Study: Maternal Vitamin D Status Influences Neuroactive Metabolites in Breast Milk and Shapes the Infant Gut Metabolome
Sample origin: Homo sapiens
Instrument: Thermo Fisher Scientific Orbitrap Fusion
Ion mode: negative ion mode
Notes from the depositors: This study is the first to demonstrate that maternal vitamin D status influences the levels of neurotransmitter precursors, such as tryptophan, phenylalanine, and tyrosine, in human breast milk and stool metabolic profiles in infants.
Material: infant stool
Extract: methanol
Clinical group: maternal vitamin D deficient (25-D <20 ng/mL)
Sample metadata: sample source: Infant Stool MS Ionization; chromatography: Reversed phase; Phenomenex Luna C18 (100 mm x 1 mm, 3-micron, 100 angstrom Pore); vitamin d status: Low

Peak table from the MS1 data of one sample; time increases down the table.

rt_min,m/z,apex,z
23.48,158.082,1.2e5,-
23.48,362.983,3.0e4,-
23.49,343.227,2.8e4,1
23.51,115.921,5.7e4,-
23.53,362.955,2.8e4,-
23.56,353.231,3.2e4,1
23.56,328.249,1.6e4,1
23.58,362.983,2.7e4,-
23.59,100.934,4.0e4,-
23.59,115.921,5.2e4,-
23.60,293.179,4.2e4,-
23.62,362.956,2.7e4,-
23.62,362.958,1.8e4,-
23.64,537.328,5.4e4,1
23.64,293.179,4.2e4,-
23.66,529.222,5.0e4,-
23.66,465.274,2.3e4,1
23.66,318.968,1.8e4,-
23.66,431.303,5.0e4,-
23.68,144.067,4.5e4,-
23.68,145.051,2.7e4,-
23.69,497.284,5.5e4,1
23.70,144.923,7.4e4,-
23.71,115.921,5.6e4,-
23.73,100.934,4.2e4,-
23.78,112.986,8.8e4,-
23.78,117.929,5.8e4,-
23.78,115.921,6.0e4,-
23.81,117.929,5.6e4,-
23.81,100.933,4.9e4,-
23.82,117.019,3.7e4,-
23.82,146.923,2.3e4,-
23.83,321.243,1.6e4,-
23.85,145.051,2.5e4,-
23.87,362.983,3.2e4,-
23.87,328.249,2.9e4,1
23.87,318.991,1.7e4,-
23.88,115.921,6.1e4,-
23.88,362.953,2.4e4,-
23.89,100.934,5.1e4,-
23.89,399.286,1.9e4,-
23.90,132.923,2.5e4,-
23.91,112.986,9.4e4,-
23.93,117.929,5.7e4,-
23.93,129.056,3.9e4,-
23.93,145.051,2.7e4,-
23.93,419.977,2.4e4,-
23.93,469.226,2.2e4,-
23.93,318.968,1.6e4,-
23.94,362.956,2.8e4,-
23.95,117.929,5.7e4,-
23.95,293.179,4.4e4,-
24.00,112.986,9.1e4,-
24.00,117.929,6.2e4,-
24.02,158.082,1.0e5,-
24.06,180.840,1.7e4,-
24.06,158.082,1.1e5,-
24.06,115.921,6.6e4,-
24.06,362.955,2.6e4,-
24.07,117.929,5.7e4,-
24.07,144.067,4.7e4,-
24.08,202.071,1.5e4,-
24.10,118.927,1.7e4,-
24.11,538.332,3.2e4,1
24.11,568.362,2.1e4,-
24.13,115.921,6.8e4,-
24.13,362.956,2.5e4,-
24.14,144.923,7.9e4,-
24.16,112.986,8.8e4,-
24.16,117.929,5.9e4,-
24.16,295.228,2.1e4,-
24.17,537.328,1.0e5,-
24.18,544.259,5.9e4,1
24.18,556.331,4.2e4,-
24.21,117.929,6.1e4,-
24.21,557.334,1.8e4,-
24.21,347.171,6.9e4,1
24.21,362.983,3.5e4,-
24.22,144.923,6.8e4,-
24.23,144.067,4.6e4,-
24.24,100.933,4.3e4,-
24.26,129.056,3.2e4,-
24.26,318.991,1.7e4,-
24.27,362.980,2.4e4,-
24.29,117.929,5.9e4,-
24.30,115.921,6.6e4,-
24.30,362.955,2.8e4,-
24.30,112.986,8.8e4,-
24.30,100.933,4.3e4,-
24.33,117.929,6.0e4,-
24.33,299.095,2.0e4,-
24.33,160.936,1.6e4,-
24.33,132.923,2.7e4,-
24.34,115.921,6.6e4,-
24.34,362.956,3.0e4,-
24.34,318.968,1.7e4,-
24.34,373.278,1.6e4,1
24.38,192.929,2.8e4,-
24.38,158.082,1.1e5,-
24.39,145.051,2.7e4,-
24.39,375.293,1.6e4,-
24.40,117.929,6.2e4,-
24.42,318.969,1.6e4,-
24.43,202.071,1.7e4,-
24.44,293.179,4.4e4,-
24.44,427.179,2.2e4,-
24.46,362.958,2.4e4,-
24.47,115.921,7.4e4,-
24.50,202.072,1.6e4,-
24.50,100.934,5.1e4,-
24.50,465.286,5.1e4,-
24.50,617.482,2.7e4,-
24.51,192.929,3.2e4,-
24.51,362.956,2.9e4,-
24.51,277.181,2.3e4,1
24.51,146.923,2.0e4,-
24.51,318.969,1.8e4,-
24.52,158.082,1.1e5,-
24.52,144.923,7.9e4,-
24.56,362.958,1.7e4,-
24.56,112.986,8.4e4,-
24.56,318.968,1.6e4,-
24.58,158.082,1.0e5,-
24.60,362.980,2.4e4,-
24.61,519.391,4.0e4,-
24.61,114.934,2.7e4,-
24.65,146.923,2.0e4,-
24.65,362.983,3.0e4,-
24.65,636.349,2.2e4,-
24.65,558.333,1.7e4,-
24.66,144.067,4.6e4,-
24.67,112.986,8.5e4,-
24.67,144.923,7.4e4,-
24.68,174.956,2.4e4,-
24.68,100.934,5.6e4,-
24.74,435.234,1.6e4,1
24.76,100.934,4.2e4,-
24.76,447.190,3.4e4,-
24.76,629.554,2.2e4,1
24.76,357.217,1.8e4,-
24.76,444.181,1.6e4,1
24.81,338.236,1.9e4,-
24.83,134.895,3.2e4,-
24.83,178.843,2.3e4,-
24.84,299.249,8.0e4,1
24.84,300.252,1.8e4,-
24.86,300.716,2.5e4,-
24.86,297.812,2.3e4,-
24.88,345.264,3.6e4,1
24.89,299.296,1.6e4,-
24.92,158.082,7.9e4,-
24.92,115.921,4.8e4,-
24.95,343.268,1.8e4,-
24.95,299.271,8.0e4,1
24.95,642.531,1.7e4,1
24.97,299.249,5.4e4,-
24.98,114.934,1.8e4,-
24.98,342.265,7.6e4,-
24.98,144.923,5.7e4,-
25.01,144.923,6.9e4,-
25.02,112.986,5.7e4,-
25.02,318.968,1.5e4,-
25.03,158.082,9.6e4,-
25.03,357.217,2.0e4,1
25.05,463.291,1.6e4,1
25.06,117.929,5.4e4,-
25.07,435.234,1.6e4,-
25.08,187.098,2.3e4,-
25.09,362.983,2.8e4,-
25.09,432.279,2.8e4,-
25.09,144.992,1.7e4,-
25.11,100.934,5.0e4,-
25.11,441.286,2.9e4,1
25.11,132.923,2.7e4,-
25.12,391.288,2.7e4,-
25.12,443.312,2.1e4,-
25.14,117.929,5.7e4,-
25.14,235.926,4.1e4,-
25.14,362.956,2.4e4,-
25.15,112.986,8.0e4,-
25.15,144.923,7.7e4,-
25.15,146.923,1.7e4,-
25.15,362.980,1.7e4,-
25.16,114.934,2.3e4,-
25.17,145.051,2.0e4,-
25.17,362.956,3.1e4,-
25.19,190.928,3.0e4,-
25.20,174.956,1.9e4,-
25.22,117.929,5.7e4,-
25.23,384.275,2.7e4,1
25.23,469.226,1.9e4,1
25.26,100.934,5.8e4,-
25.26,144.067,4.4e4,-
25.26,202.071,1.6e4,-
25.26,117.019,3.3e4,-
25.26,146.939,1.7e4,-
25.27,144.923,7.8e4,-
25.27,118.927,1.6e4,-
25.28,231.932,2.6e4,-
25.29,362.983,3.3e4,-
